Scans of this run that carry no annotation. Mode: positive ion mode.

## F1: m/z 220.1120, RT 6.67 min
ions = [(179.1293,8),(193.1001,8),(203.0853,13),(204.0788,11),(204.0923,10),(205.0850,11),(206.0889,8),(212.9731,7),(218.0978,17),(220.1135,100)]

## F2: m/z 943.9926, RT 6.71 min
ions = [(420.9332,14),(528.0999,16),(602.9308,14),(628.6644,16),(630.2889,19),(664.6099,14),(682.6313,13),(798.3445,14),(818.8807,13),(943.9928,100)]

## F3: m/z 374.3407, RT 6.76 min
ions = [(189.1224,12),(205.1588,13),(206.1546,16),(217.1573,11),(275.2387,100),(276.2421,27),(285.1896,8),(317.2073,11),(331.2289,12),(337.2263,8)]

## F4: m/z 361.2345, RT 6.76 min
ions = [(211.0871,14),(248.0980,5),(257.0928,8),(316.9364,6),(319.1946,10),(326.9763,11),(345.1910,7),(361.2341,100)]

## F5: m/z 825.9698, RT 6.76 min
ions = [(357.2045,14),(467.1945,21),(553.0345,15),(565.1335,14),(581.9415,15),(604.5520,13),(767.9866,14),(787.0663,13),(822.0015,21),(825.9609,100)]

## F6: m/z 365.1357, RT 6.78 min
ions = [(180.9313,7),(190.1216,8),(191.0697,13),(201.1656,14),(214.0954,12),(233.1431,7),(284.3028,8),(310.9745,8),(341.2375,8),(365.1367,100)]

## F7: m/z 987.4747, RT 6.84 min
ions = [(531.2033,100),(532.2062,26),(533.2009,33),(534.2079,8)]

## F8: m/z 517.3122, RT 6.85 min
ions = [(211.1332,100),(212.1336,15),(229.1417,35),(269.1259,19),(287.1394,19),(289.1382,13),(339.1708,10),(479.2363,12),(479.2546,11),(515.2375,11)]

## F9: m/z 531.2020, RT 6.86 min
ions = [(267.0893,9),(268.1683,7),(285.0990,27),(303.1092,18),(413.1499,28),(414.1505,6),(451.3291,8),(495.2253,100),(496.2295,16),(531.2003,96)]

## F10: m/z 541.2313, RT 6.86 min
ions = [(285.0968,14),(286.1057,4),(372.9826,4),(413.1465,7),(479.2585,24),(480.2622,9),(481.2644,4),(495.2234,13),(496.2332,4),(541.2335,100)]

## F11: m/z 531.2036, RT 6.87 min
ions = [(267.0934,28),(285.1029,24),(395.1306,27),(398.2808,20),(413.1476,36),(415.2714,17),(451.3458,19),(495.2286,100),(497.2379,20),(531.2001,87)]

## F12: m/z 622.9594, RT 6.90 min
ions = [(321.1828,6),(322.9723,100),(323.9751,20),(324.9729,8),(502.0438,3)]

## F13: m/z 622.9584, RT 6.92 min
ions = [(185.1928,3),(321.1783,19),(322.1964,5),(322.9748,100),(323.9750,20),(324.9706,13),(340.9828,5)]

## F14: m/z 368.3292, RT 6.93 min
ions = [(181.0685,16),(270.1516,12),(271.2157,11),(284.2567,14),(291.1100,9),(314.9600,13),(327.1956,13),(366.2902,17),(368.3319,100)]

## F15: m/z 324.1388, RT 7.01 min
ions = [(180.1146,10),(217.0471,11),(243.2056,6),(275.1494,4),(289.1629,3),(296.1819,2),(322.2026,5),(324.1365,100)]

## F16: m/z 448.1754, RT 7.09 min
ions = [(160.0137,15),(207.0805,10),(232.0370,18),(247.2038,20),(274.0551,9),(331.2126,9),(335.0959,12),(344.8173,10),(356.3341,12),(404.1877,100)]

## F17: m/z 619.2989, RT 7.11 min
ions = [(333.1422,5),(341.0075,3),(349.9701,3),(375.1842,2),(404.1801,4),(540.0045,4),(545.7327,3),(558.0703,3),(602.5040,3),(619.2950,100)]

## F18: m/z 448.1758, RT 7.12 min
ions = [(180.0682,5),(232.0430,7),(250.0540,5),(255.0636,4),(333.1519,3),(374.9791,4),(384.2003,5),(404.1841,100),(405.1934,13),(423.1877,4)]

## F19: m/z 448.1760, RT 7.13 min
ions = [(171.0628,4),(229.0695,4),(232.0412,12),(233.0391,4),(248.1584,3),(404.1862,100),(405.1874,23),(406.1882,13),(448.1742,18)]

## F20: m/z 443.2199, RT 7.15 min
ions = [(175.0124,11),(198.0534,15),(210.0596,97),(228.0688,57),(231.0714,14),(254.1753,15),(275.0682,14),(331.1288,33),(382.2043,100),(383.2046,16)]

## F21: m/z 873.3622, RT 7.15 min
ions = [(404.1853,57),(405.1888,10),(406.1847,4),(448.1756,100),(449.1806,24),(450.1794,7)]

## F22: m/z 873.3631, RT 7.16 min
ions = [(404.1853,19),(405.1864,5),(448.1753,100),(449.1788,28),(450.1735,5)]

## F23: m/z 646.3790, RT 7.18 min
ions = [(173.0797,22),(211.1310,27),(221.0762,14),(255.1577,48),(256.1609,17),(385.2254,13),(401.2162,100),(483.3039,23),(629.3516,40),(630.3456,23)]

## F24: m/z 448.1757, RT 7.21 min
ions = [(232.0401,7),(404.1860,88),(405.1874,15),(448.1768,100)]

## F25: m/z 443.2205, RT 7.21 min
ions = [(184.0426,27),(198.0608,13),(210.0577,69),(211.0609,14),(228.0683,51),(256.0612,13),(272.0598,100),(382.2033,73),(383.2067,19),(393.2196,13)]

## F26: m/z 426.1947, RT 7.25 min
ions = [(210.0590,26),(227.1770,16),(228.0600,22),(254.1706,18),(272.0562,100),(273.0603,22),(359.1540,18),(382.2035,22),(394.1977,23),(407.3710,16)]

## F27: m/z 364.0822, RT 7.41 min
ions = [(166.9857,19),(183.0806,10),(197.0970,20),(236.1995,30),(237.2056,18),(260.0199,65),(283.2609,16),(286.0340,100),(287.0375,22),(364.0827,79)]

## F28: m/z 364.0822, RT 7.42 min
ions = [(167.9912,12),(179.0851,11),(183.0797,19),(198.0974,10),(236.1994,46),(260.0180,62),(283.2657,22),(286.0345,100),(287.0420,28),(364.0830,85)]

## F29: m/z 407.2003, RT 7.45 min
ions = [(199.1069,30),(225.0417,16),(225.0886,22),(239.1435,41),(251.1066,56),(252.1061,25),(303.1348,100),(304.1474,26),(329.1488,47),(407.1949,27)]

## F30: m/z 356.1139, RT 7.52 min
ions = [(174.1135,15),(175.1108,19),(183.1190,16),(189.1321,23),(266.0644,20),(287.1377,25),(300.0517,47),(301.0507,20),(322.1307,18),(356.1155,100)]

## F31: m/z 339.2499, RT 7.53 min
ions = [(205.1062,8),(213.1571,21),(226.0571,13),(228.0657,18),(256.2626,16),(259.0371,100),(264.1502,14),(303.1762,16),(321.0854,26),(335.2343,20)]

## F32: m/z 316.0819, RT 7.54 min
ions = [(167.0109,5),(167.9915,9),(233.0110,6),(233.0264,6),(234.0193,6),(239.1135,7),(247.0194,7),(260.0209,100),(261.0187,12),(316.0813,21)]

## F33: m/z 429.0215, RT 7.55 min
ions = [(167.9940,14),(234.0406,8),(262.0352,100),(263.0381,12),(264.0314,7)]

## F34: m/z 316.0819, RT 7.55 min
ions = [(165.9723,10),(180.1184,12),(227.0357,15),(233.0214,12),(247.1025,11),(260.0202,100),(261.0196,22),(262.0121,15),(314.2749,10),(316.0801,20)]

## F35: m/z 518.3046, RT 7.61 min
ions = [(188.1436,100),(228.1003,25),(287.1443,27),(308.2123,9),(310.1837,59),(311.1807,19),(336.1982,22),(391.2034,22),(414.2412,75),(415.2429,52)]

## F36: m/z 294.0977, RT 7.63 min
ions = [(167.9901,46),(169.9848,27),(215.1429,9),(250.9525,15),(274.0959,17),(276.0941,9),(277.1421,5),(279.1703,9),(292.2586,8),(294.0961,100)]

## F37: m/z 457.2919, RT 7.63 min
ions = [(181.0619,19),(196.0831,20),(226.1401,27),(239.1084,31),(272.0585,19),(306.8642,19),(309.0401,19),(313.1596,24),(424.3505,22),(457.2894,100)]

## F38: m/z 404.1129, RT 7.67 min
ions = [(207.0027,18),(223.1128,56),(241.0779,20),(265.0510,32),(275.2378,53),(276.2406,18),(347.1886,37),(370.1229,31),(371.1359,21),(404.1076,100)]

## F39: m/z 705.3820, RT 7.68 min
ions = [(214.1507,2),(224.1938,2),(405.0910,1),(487.1640,1),(563.5028,4),(608.5061,1),(625.3248,2),(644.3695,1),(687.1932,2),(705.3806,100)]

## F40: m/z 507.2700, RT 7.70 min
ions = [(217.1574,5),(229.9208,3),(249.1104,9),(258.9984,7),(260.0139,7),(359.1841,6),(425.9850,24),(427.9810,7),(487.0436,3),(507.2727,100)]

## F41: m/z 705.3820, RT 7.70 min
ions = [(179.0808,3),(239.2341,4),(301.2487,4),(339.1716,3),(376.2762,3),(562.4909,4),(563.5082,11),(564.5038,8),(687.3229,3),(705.3826,100)]

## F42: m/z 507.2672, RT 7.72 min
ions = [(199.9635,8),(245.1206,10),(249.1152,26),(250.1220,18),(259.1787,8),(371.7933,9),(425.9883,22),(426.9952,6),(505.1172,7),(507.2742,100)]

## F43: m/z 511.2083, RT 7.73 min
ions = [(205.1356,16),(292.2275,14),(296.2064,17),(353.2492,16),(376.3174,17),(391.1489,32),(425.9901,19),(429.2795,17),(443.1652,14),(511.2084,100)]

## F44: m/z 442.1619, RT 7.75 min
ions = [(183.1196,15),(194.0714,15),(207.9881,26),(234.9998,17),(278.0045,100),(280.0031,21),(287.1416,14),(327.1028,15),(360.0816,74),(442.1563,20)]

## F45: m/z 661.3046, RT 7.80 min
ions = [(226.1597,12),(355.2510,14),(360.0978,12),(375.2516,12),(377.0864,19),(451.2274,14),(561.3716,14),(575.0054,12),(636.3176,13),(661.3008,100)]

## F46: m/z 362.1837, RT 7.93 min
ions = [(207.0753,18),(248.1143,19),(257.1199,26),(285.1017,32),(298.1590,13),(303.1095,44),(312.1372,15),(313.1511,11),(318.1816,11),(362.1865,100)]

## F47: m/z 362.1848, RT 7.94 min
ions = [(207.0743,17),(234.1191,21),(248.1151,45),(257.0907,15),(257.1201,52),(285.1032,87),(298.1617,25),(304.1137,16),(312.1435,20),(362.1800,100)]

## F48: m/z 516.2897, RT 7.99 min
ions = [(192.0725,4),(329.1427,5),(330.1423,9),(356.1518,5),(357.2679,4),(377.2144,4),(434.2098,100),(435.2119,38),(436.2102,5),(516.2899,29)]

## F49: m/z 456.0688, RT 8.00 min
ions = [(179.9933,25),(180.9991,10),(191.9925,10),(207.0043,86),(208.0088,17),(255.0929,27),(256.1005,15),(272.0552,27),(289.0817,100),(290.0867,24)]

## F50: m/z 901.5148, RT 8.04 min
ions = [(211.1331,59),(217.1053,39),(229.1412,47),(255.1589,51),(401.2159,100),(445.2443,33),(483.2989,25),(629.3554,26),(673.3810,28),(901.5131,53)]

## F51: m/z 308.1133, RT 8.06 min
ions = [(167.9939,52),(168.9984,20),(169.9921,8),(204.1832,6),(230.0936,6),(234.0449,7),(246.1349,6),(255.1682,6),(260.2423,7),(308.1150,100)]

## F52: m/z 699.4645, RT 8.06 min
ions = [(190.1625,2),(211.1334,6),(251.0785,2),(293.2323,2),(307.2660,4),(308.2674,7),(411.3462,2),(449.1479,3),(561.4763,2),(699.4636,100)]

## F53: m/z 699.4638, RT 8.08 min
ions = [(211.1323,5),(298.2834,5),(308.2664,5),(393.0851,5),(398.2841,5),(411.3637,5),(593.3380,5),(599.5266,4),(636.4321,5),(699.4625,100)]

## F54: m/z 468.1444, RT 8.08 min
ions = [(286.0334,12),(287.1423,17),(311.2943,27),(364.0822,100),(365.0835,28),(366.0812,14),(368.3511,55),(369.3537,14),(390.0993,14),(468.1444,84)]

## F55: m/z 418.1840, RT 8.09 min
ions = [(191.1434,85),(192.1469,11),(234.1216,4),(240.0869,4),(261.1355,4),(268.0782,10),(285.1431,6),(397.2288,12),(398.2283,8),(418.1825,100)]

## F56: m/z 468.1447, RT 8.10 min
ions = [(260.0178,12),(286.0338,9),(287.1426,15),(311.2911,29),(364.0825,100),(365.0886,15),(366.0793,6),(368.3522,54),(369.3551,16),(468.1451,76)]

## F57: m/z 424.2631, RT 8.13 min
ions = [(223.1122,15),(224.1108,8),(225.1265,22),(239.1840,7),(251.1419,100),(252.1462,15),(267.1907,7),(301.1540,22),(302.1648,10),(329.1849,29)]

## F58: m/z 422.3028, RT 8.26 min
ions = [(175.1082,6),(209.1349,5),(223.1149,6),(236.1219,6),(252.0724,5),(282.2765,8),(397.2469,6),(404.2896,39),(405.2947,19),(422.3024,100)]

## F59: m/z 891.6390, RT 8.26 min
ions = [(191.1423,10),(283.2625,15),(382.3094,100),(383.3154,22),(384.3195,6),(510.3404,4),(515.2855,5)]

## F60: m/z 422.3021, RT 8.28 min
ions = [(202.1090,7),(223.1174,14),(249.1283,32),(250.1290,8),(272.1428,20),(327.1748,100),(328.1748,54),(404.2943,19),(405.2857,7),(422.3001,53)]

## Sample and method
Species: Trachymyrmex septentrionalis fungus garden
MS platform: maXis
Method: C18 reversed phase, ESI, maXis Q-TOF
Extract: dichloromethane/methanol
Material: fungus garden
Title: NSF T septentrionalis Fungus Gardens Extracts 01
